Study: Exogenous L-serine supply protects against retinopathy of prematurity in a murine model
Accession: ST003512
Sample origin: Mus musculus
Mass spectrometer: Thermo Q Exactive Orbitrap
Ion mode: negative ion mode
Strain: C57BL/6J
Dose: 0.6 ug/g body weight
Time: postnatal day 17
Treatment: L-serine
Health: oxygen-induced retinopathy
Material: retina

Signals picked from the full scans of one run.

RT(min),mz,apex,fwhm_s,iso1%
11.36,84.6685,2.1e4,12,-
11.36,86.6288,2.0e4,8,-
11.38,250.0198,9.9e4,7,-
11.38,79.9430,8.6e4,21,-
11.38,84.7116,8.1e4,17,-
11.38,546.0492,5.2e4,13,-
11.38,415.1017,5.1e4,8,-
11.38,226.5304,3.6e4,22,-
11.38,210.9999,3.5e4,11,-
11.38,100.6800,3.4e4,9,-
11.38,78.3532,3.2e4,24,-
11.38,67.3335,3.0e4,16,-
11.38,69.8913,2.9e4,21,-
11.38,78.4154,2.6e4,16,-
11.38,87.7475,2.5e4,22,-
11.38,91.7169,2.5e4,23,-
11.38,108.1135,2.2e4,14,-
11.40,543.0399,9.6e4,18,-
11.40,103.0579,7.0e4,10,-
11.40,793.0684,5.0e4,15,-
11.40,147.0415,5.0e4,14,-
11.40,270.9304,3.5e4,12,-
11.40,462.3098,3.0e4,26,-
11.40,67.1816,3.0e4,17,-
11.40,90.9971,2.0e4,15,-
11.40,68.4087,2.0e4,18,-
11.42,84.7109,7.3e4,7,-
11.42,100.6804,5.5e4,22,-
11.42,69.9169,5.2e4,21,-
11.42,353.9537,4.9e4,21,-
11.42,187.2169,4.1e4,12,-
11.42,157.3125,4.1e4,19,-
11.42,503.0414,4.0e4,18,-
11.42,257.0436,3.9e4,14,-
11.42,874.5940,3.5e4,13,-
11.42,69.8909,3.4e4,25,-
11.42,90.5220,3.3e4,14,-
11.42,115.6328,2.7e4,6,-
11.42,86.1877,2.7e4,13,-
11.42,88.4289,2.3e4,17,-
11.42,91.2360,2.2e4,17,-
11.42,95.1917,2.2e4,11,-
11.42,100.6357,2.2e4,10,-
11.42,103.9153,2.1e4,14,-
11.42,67.0306,2.1e4,22,-
11.44,78.3848,6.8e4,12,-
11.44,128.0059,6.0e4,24,-
11.44,126.0270,5.4e4,22,-
11.44,629.2490,4.2e4,23,-
11.44,88.4902,3.9e4,25,-
11.44,906.1144,3.6e4,22,-
11.44,168.9892,3.4e4,13,-
11.44,87.2973,3.2e4,22,-
11.44,100.6813,2.7e4,15,-
11.44,77.2708,2.7e4,16,-
11.44,84.2420,2.6e4,16,-
11.44,78.3547,2.5e4,10,-
11.44,87.9735,2.4e4,18,-
11.44,86.8512,2.4e4,12,-
11.44,70.3134,2.1e4,17,-
11.44,93.1822,2.0e4,21,-
11.44,78.7861,2.0e4,23,-
11.44,92.6899,2.0e4,12,-
11.44,92.4457,1.8e4,11,-
11.46,123.9057,7.1e4,22,-
11.46,157.0504,6.4e4,19,-
11.46,186.0770,6.2e4,8,-
11.46,502.0489,5.9e4,12,-
11.46,134.0427,5.8e4,11,-
11.46,462.3033,5.2e4,19,-
11.46,123.9306,4.8e4,27,-
11.46,88.4893,4.7e4,14,-
11.46,81.9603,4.6e4,19,-
11.46,221.9346,4.2e4,22,-
11.46,501.0559,3.7e4,22,-
11.46,752.0779,3.6e4,15,-
11.46,226.5323,3.5e4,11,-
11.46,376.0313,3.5e4,18,-
11.46,69.9182,3.4e4,19,-
11.46,78.3857,3.4e4,15,-
11.46,157.3141,3.4e4,26,-
11.46,134.0465,3.4e4,16,-
11.46,105.0445,3.0e4,6,-
11.46,489.9339,2.9e4,10,-
11.46,294.0043,2.8e4,9,-
11.46,100.6826,2.6e4,10,-
11.46,272.9987,2.5e4,26,-
11.46,79.1718,1.9e4,11,-
11.48,250.0202,8.5e4,7,-
11.48,221.9456,7.6e4,18,-
11.48,78.3844,7.5e4,23,-
11.48,249.0913,6.1e4,18,-
11.48,221.9373,5.3e4,14,-
11.48,80.9554,4.8e4,18,-
11.48,74.0234,3.3e4,14,-
11.48,115.5219,3.1e4,22,-
11.48,124.3859,3.1e4,14,-
11.48,81.0445,2.9e4,14,-
11.48,84.5480,2.9e4,17,-
11.48,223.9437,2.8e4,20,-
11.48,79.5600,2.5e4,8,-
11.48,115.5760,2.4e4,23,-
11.48,96.4810,2.0e4,11,-
11.51,91.0289,9.0e4,14,-
11.51,133.0504,7.6e4,9,-
11.51,90.0085,7.1e4,8,-
11.51,121.0505,6.9e4,21,-
11.51,118.0398,6.8e4,16,-
11.51,163.0610,5.8e4,9,-
11.51,147.0661,5.6e4,6,-
11.51,79.9692,5.6e4,16,-
11.51,79.9433,5.3e4,8,-
11.51,148.0502,5.1e4,8,-
11.51,130.0396,5.0e4,10,-
11.51,120.0553,4.9e4,26,-
11.51,92.0241,4.8e4,21,-
11.51,235.9903,4.3e4,18,-
11.51,78.3854,4.1e4,16,-
11.51,81.1436,2.6e4,18,-
11.51,418.0251,2.5e4,11,-
11.53,96.9683,1.0e5,15,-
11.53,585.0710,5.1e4,8,-
11.53,684.2822,3.3e4,14,-
11.53,69.9164,3.3e4,19,-
11.55,132.0013,5.7e4,15,-
11.55,84.7113,4.2e4,6,-
11.55,114.0184,3.6e4,13,-
11.55,168.9799,3.6e4,8,-
11.55,460.0570,3.1e4,8,-
11.57,80.9639,9.9e4,13,-
11.57,192.0166,2.5e4,6,-
11.57,67.6380,1.4e4,9,-
11.59,472.0532,5.3e4,12,-
11.59,123.0601,3.7e4,9,-
11.59,72.9918,3.2e4,31,-
11.59,314.0176,2.7e4,12,-
11.59,126.0277,2.5e4,9,-
11.59,827.9725,2.2e4,6,-
11.59,253.2161,1.6e4,21,-
11.61,163.9984,4.4e4,34,-
11.63,296.0070,3.4e4,41,-
11.63,118.0033,1.8e4,119,-
11.63,346.0545,1.5e4,15,-
11.66,159.0662,4.9e4,5,-
11.66,171.0662,4.5e4,5,-
11.66,90.0085,4.5e4,7,-
11.66,150.0657,4.1e4,12,-
11.66,122.0344,4.1e4,7,-
11.66,82.0397,3.9e4,18,-
11.66,110.0346,3.4e4,24,-
11.66,177.0767,3.0e4,8,-
11.66,172.0613,3.0e4,8,-
11.66,175.0610,2.7e4,4,-
11.66,495.0998,2.5e4,9,-
11.66,123.0550,2.5e4,5,-
11.66,108.0189,2.5e4,7,-
11.66,190.0720,2.5e4,8,-
11.66,144.0553,2.5e4,8,-
11.66,149.0453,2.4e4,4,-
11.66,146.0709,2.2e4,5,-
11.66,189.0768,2.1e4,4,-
11.66,124.0502,2.1e4,4,-
11.66,116.0240,2.0e4,10,-
11.66,120.0191,2.0e4,9,-
11.66,95.0238,1.9e4,4,-
11.66,111.0187,1.5e4,5,-
11.66,138.0658,1.4e4,17,-
11.66,106.0593,1.1e4,14,-
11.68,132.9854,9.2e4,16,-
11.68,314.9641,6.1e4,9,-
11.68,300.0477,3.8e4,13,-
11.68,308.9908,2.2e4,10,-
11.68,94.9959,1.8e4,40,-
11.68,316.0330,1.5e4,8,-
11.68,194.9044,1.5e4,8,-
11.68,313.9676,1.3e4,5,-
11.70,467.0897,5.4e4,9,-
11.70,203.8330,2.6e4,16,-
11.70,275.0204,1.6e4,11,-
11.72,116.0703,2.9e4,14,-
11.72,205.8311,2.5e4,13,-
11.72,343.0900,2.4e4,8,-
11.72,120.0188,2.1e4,19,-
11.74,132.9844,9.9e4,18,-
11.74,133.0399,9.3e4,19,-
11.74,120.0553,3.1e4,11,-
11.74,142.0494,2.5e4,12,-
11.74,81.0445,2.2e4,11,-
11.74,173.0817,1.8e4,12,-
11.74,216.8289,1.4e4,7,-
11.74,115.0244,1.2e4,21,-
11.77,296.0367,1.9e4,11,-
11.77,660.1545,1.5e4,7,-
11.79,83.0126,4.1e4,11,-
11.79,146.0807,2.2e4,7,-
11.82,160.0964,7.1e4,11,9
11.82,243.0262,6.2e4,12,-
11.82,262.1284,4.4e4,8,14
11.82,571.2307,1.7e4,10,-
11.84,365.1342,3.8e4,13,22
11.84,258.0371,3.0e4,11,-
11.84,231.0261,1.8e4,12,-
11.84,123.0552,1.7e4,12,-
11.91,661.0719,3.2e4,10,-
11.91,219.0608,2.8e4,17,-
11.91,125.0163,2.8e4,11,-
11.91,171.0396,1.8e4,12,-
11.91,330.0320,1.2e4,7,-
11.93,124.0312,1.0e5,15,-
11.93,328.0807,6.4e4,8,-
11.93,149.0076,1.8e4,24,-
11.93,354.0254,1.7e4,11,-
11.93,297.9714,1.5e4,8,-
11.93,283.1038,1.3e4,11,-
11.96,123.9812,7.2e4,12,-
11.96,131.0348,5.6e4,7,-
11.96,256.0926,4.2e4,11,17
11.96,172.9564,3.4e4,18,-
11.96,141.0655,3.3e4,12,-
11.96,90.0085,2.6e4,7,-
11.96,154.9457,2.2e4,12,-
11.96,194.9044,1.5e4,7,-
11.96,124.0501,1.5e4,27,-
11.96,177.0767,1.3e4,9,-
11.96,296.0851,1.1e4,8,-
11.98,163.0610,3.9e4,9,-
11.98,148.0501,2.8e4,9,-
11.98,122.0345,2.6e4,8,-
11.98,171.0661,2.5e4,12,-
11.98,154.9640,2.5e4,5,-
11.98,162.0657,1.6e4,7,-
11.98,202.0719,1.2e4,5,-
12.02,236.9866,9.4e4,20,-
12.02,435.1178,4.7e4,8,-
12.04,133.0409,5.6e4,8,-
12.04,92.0462,4.9e4,10,-
12.04,291.1663,4.3e4,10,-
12.04,126.9690,4.2e4,324,-
12.04,429.0564,3.9e4,9,-
12.04,193.0339,2.8e4,20,-
12.04,89.0361,2.5e4,13,-
12.04,186.0181,2.4e4,10,-
12.04,299.0863,1.6e4,7,-
12.04,100.6806,1.2e4,17,-
12.06,261.1304,1.0e5,9,12
12.06,145.0923,1.0e5,5,11
12.06,125.8976,4.0e4,22,-
12.06,131.0349,3.6e4,5,-
12.06,265.1466,3.5e4,6,-
12.06,392.2000,2.9e4,8,-
12.06,165.0178,2.5e4,37,-
12.06,78.3852,1.6e4,10,-
12.06,168.0165,1.5e4,12,-
12.06,779.3523,1.4e4,9,-
12.06,654.3387,1.3e4,8,-
12.06,306.1660,1.2e4,10,-
12.09,283.1124,7.7e4,9,16
12.09,152.0426,6.6e4,13,-
12.09,132.9846,4.9e4,12,-
12.09,131.0576,3.6e4,9,-
12.09,276.1301,3.5e4,8,-
12.09,97.0268,2.7e4,9,-
12.09,407.1994,2.6e4,6,-
12.09,127.8958,2.5e4,55,-
12.09,88.4902,1.4e4,12,-
12.09,78.3861,1.3e4,6,-
12.09,669.3370,1.3e4,6,-
12.11,125.8989,7.2e4,24,-
12.11,123.9803,3.7e4,9,-
12.11,214.8315,3.2e4,34,-
12.11,78.3844,1.8e4,9,-
12.13,146.0574,9.4e4,10,-
12.13,298.1120,6.1e4,10,8
12.13,125.0342,3.9e4,12,-
12.13,233.9933,3.7e4,10,-
12.13,277.0577,3.2e4,16,-
12.13,82.0285,2.0e4,39,-
12.13,84.7115,1.9e4,6,-
12.13,162.0392,1.6e4,24,-
12.13,201.0179,1.5e4,9,-
12.13,88.4890,1.4e4,33,-
12.13,353.9538,1.4e4,12,-
12.13,99.0550,1.2e4,10,-
12.15,233.0765,1.0e5,10,10
12.15,113.0342,1.0e5,10,-
12.15,101.0707,4.8e4,10,-
12.15,114.0183,4.4e4,10,-
12.15,212.8333,4.0e4,31,-
12.15,291.1299,3.7e4,9,-
12.15,303.1300,2.8e4,6,-
12.15,84.0442,2.1e4,9,-
12.15,185.0917,2.0e4,6,-
12.15,216.8287,1.5e4,19,-
12.15,384.0357,1.4e4,15,-
12.15,100.9322,1.2e4,9,-
12.17,167.0422,8.8e4,10,-
12.17,145.0930,6.4e4,8,-
12.17,466.1223,6.1e4,6,-
12.17,313.1117,2.6e4,8,-
12.17,91.0288,2.5e4,20,-
12.17,487.1766,2.1e4,6,-
12.17,183.0162,2.0e4,12,-
12.19,341.1076,7.0e4,10,15
12.19,195.0495,5.3e4,25,-
12.19,87.0075,4.4e4,28,-
12.19,203.8330,4.2e4,30,-
12.19,198.8635,3.3e4,57,-
12.19,112.0390,3.3e4,8,-
12.19,260.0876,2.8e4,8,-
12.19,166.0528,2.1e4,8,-
12.19,228.0377,2.1e4,17,-
12.19,205.8657,2.1e4,55,-
12.19,243.9649,2.0e4,6,-
12.19,175.0233,1.8e4,24,-
12.19,319.0258,1.7e4,5,-
12.19,94.9625,1.7e4,33,-
12.19,207.8284,1.5e4,16,-
12.19,201.0501,1.4e4,14,-
12.19,250.0198,1.3e4,8,-
12.21,205.8311,3.8e4,26,-
12.21,261.0368,3.0e4,8,-
12.21,265.0195,2.8e4,5,-
12.21,96.9849,2.0e4,4,-
12.21,182.0114,1.8e4,10,-
12.21,154.9641,1.5e4,6,-
12.21,183.9985,1.5e4,13,-
12.24,298.0225,7.5e4,18,-
12.24,351.0556,3.7e4,6,-
12.24,234.9124,3.5e4,5,-
12.24,439.0844,2.9e4,5,-
12.24,356.9981,2.7e4,8,-
12.24,252.9230,2.0e4,5,-
12.24,435.1243,1.3e4,5,-
12.24,259.0119,1.3e4,7,-
12.24,229.0217,1.1e4,8,-
12.26,279.5652,2.8e4,12,-
12.28,78.9449,8.0e4,7,-
12.28,96.9863,3.8e4,4,-
12.31,78.9702,9.8e4,4,-
12.31,221.9829,5.2e4,18,-
12.31,215.1136,4.6e4,11,-
12.31,665.0674,4.3e4,14,23
12.31,332.0292,2.5e4,14,-
12.31,395.1286,2.2e4,13,-
12.31,204.9989,2.0e4,214,-
12.31,521.9680,1.3e4,12,-
12.31,424.1634,1.2e4,16,-
12.33,194.9941,2.4e4,14,-
12.33,118.9501,2.4e4,17,-
12.33,176.9769,2.3e4,12,-
12.33,264.0049,1.9e4,9,-
12.33,545.9143,1.8e4,14,-
12.33,232.9011,1.3e4,17,-
12.33,436.8267,1.2e4,16,-
12.35,80.9620,5.1e4,19,-
12.35,185.9007,2.6e4,12,-
12.35,85.9983,1.3e4,11,-
12.37,138.9691,8.9e4,13,-
12.37,214.0471,7.6e4,10,-
12.37,216.9271,7.6e4,17,-
12.37,390.8991,6.9e4,13,-
12.37,278.9484,6.5e4,13,-
12.37,387.0087,3.8e4,11,-
12.37,198.9818,3.1e4,20,-
12.37,198.9164,2.6e4,19,-
12.37,536.0673,2.3e4,11,-
12.37,488.8759,2.1e4,10,-
12.37,152.9256,1.8e4,23,-
12.37,187.8989,1.7e4,15,-
12.37,119.9746,1.5e4,49,-
12.37,294.9265,1.2e4,13,-
12.37,69.9174,1.2e4,10,-
12.39,585.0759,8.8e4,9,14
12.39,409.1441,5.6e4,13,21
12.39,423.1599,5.4e4,14,-
12.39,319.0422,5.1e4,13,12
12.39,437.1755,4.7e4,13,24
12.39,271.9988,4.7e4,9,-
12.39,610.7980,3.0e4,12,-
12.39,317.0978,2.2e4,6,-
12.39,412.8807,2.0e4,14,-
12.39,683.0522,1.7e4,6,-
12.39,319.9598,1.2e4,12,-
12.41,314.9040,4.0e4,20,-
12.41,316.8677,2.0e4,10,-
12.41,252.0378,1.5e4,16,-
12.41,203.0659,1.4e4,10,-
12.41,100.6808,1.1e4,19,-
12.43,266.9664,2.5e4,10,-
12.43,196.0114,1.8e4,9,-
12.43,474.8113,1.5e4,16,-
12.45,80.9639,3.7e4,136,-
12.47,244.0449,3.3e4,8,-
12.47,304.0797,2.7e4,12,-
12.47,266.9570,2.6e4,9,-
12.47,129.0417,2.2e4,8,-
12.47,499.0357,2.0e4,6,-
12.47,428.0967,2.0e4,9,-
12.47,130.5330,1.8e4,9,-
12.47,156.0650,1.5e4,11,-
